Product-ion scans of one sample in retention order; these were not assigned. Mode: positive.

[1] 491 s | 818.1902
155.074 579
281.100 821
299.110 716
365.118 579
385.141 779
481.199 789
493.689 1000
497.310 737
557.217 579
643.252 642
725.320 800
815.530 915
815.584 642
815.603 884
816.353 695
816.543 800
816.599 895
816.673 705

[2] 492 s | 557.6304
121.102 153
217.091 239
267.857 162
273.181 153
302.153 162
318.245 156
336.946 166
367.132 162
404.074 153
493.354 159
495.358 201
525.366 1000
526.369 376
527.368 201
527.395 223
538.522 159
554.505 159
555.298 185

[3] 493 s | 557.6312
107.082 264
195.109 182
223.108 205
249.813 241
265.270 195
283.107 179
288.918 329
288.945 189
362.292 300
493.331 280
495.356 469
496.378 235
522.822 182
525.367 1000
526.370 443
527.383 241
555.354 244
555.395 205

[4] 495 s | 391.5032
77.038 386
108.091 412
123.120 395
137.132 420
145.101 378
150.093 462
157.099 1000
158.106 420
159.116 437
167.028 395
172.120 345
195.114 765
197.129 437
198.091 445
224.048 370
251.180 428
252.185 386
389.272 538

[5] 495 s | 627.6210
91.053 156
149.110 144
157.029 144
227.123 242
229.202 166
244.146 160
263.274 172
269.206 172
309.232 160
325.268 356
327.229 1000
345.242 347
362.316 147
451.716 156
488.229 147
557.385 175
597.482 175
625.365 156

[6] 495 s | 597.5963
172.167 562
199.129 651
226.946 618
259.094 573
264.923 550
307.227 606
405.006 606
450.777 595
460.863 640
465.127 584
480.801 663
518.386 618
534.806 595
539.126 562
580.522 618
595.385 1000
595.414 752
595.834 550

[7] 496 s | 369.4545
137.132 37
149.110 49
160.114 60
205.194 57
215.181 44
255.220 39
278.166 45
281.188 58
287.273 49
292.123 42
327.229 1000
327.311 48
328.233 394
329.232 69
345.238 94
346.241 56
351.875 40
367.335 99

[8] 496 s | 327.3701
120.081 760
123.113 720
130.071 1000
135.003 800
141.131 880
145.008 820
149.125 880
151.087 940
158.098 720
173.126 760
189.121 780
234.058 800
263.155 880
265.909 920
266.100 940
286.306 800
300.691 820
325.205 880

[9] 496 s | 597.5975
191.118 648
216.069 831
220.119 704
229.125 620
243.168 662
283.274 916
310.945 732
423.329 662
448.027 606
462.149 760
475.314 704
495.276 606
511.729 620
515.165 648
559.261 648
577.462 1000
582.312 676
595.370 803

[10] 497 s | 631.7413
109.099 39
201.093 44
215.143 41
226.949 78
289.250 39
308.232 35
313.267 59
325.204 37
325.266 41
327.229 1000
328.229 318
330.247 62
345.238 109
347.250 50
373.199 44
410.728 40
592.793 36
628.464 49

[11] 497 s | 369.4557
149.132 28
150.023 29
155.870 35
227.165 25
243.261 36
257.220 28
261.225 34
307.255 28
324.375 25
327.229 1000
328.231 218
329.237 27
333.212 27
345.202 24
345.236 163
346.242 41
347.721 32
367.334 34

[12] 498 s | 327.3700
134.978 554
142.000 486
159.116 466
174.136 515
227.130 495
229.125 456
233.122 456
254.153 495
263.168 408
281.282 427
286.308 1000
287.174 427
296.164 515
309.236 437
311.300 437
325.133 408
325.209 962
325.274 990

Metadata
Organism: Cyanobacteria
Mass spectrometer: maXis
Preparation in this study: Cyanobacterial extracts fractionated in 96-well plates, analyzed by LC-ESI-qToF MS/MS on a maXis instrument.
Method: LC-ESI-qToF MS/MS, maXis
Data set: Cyanobacteria
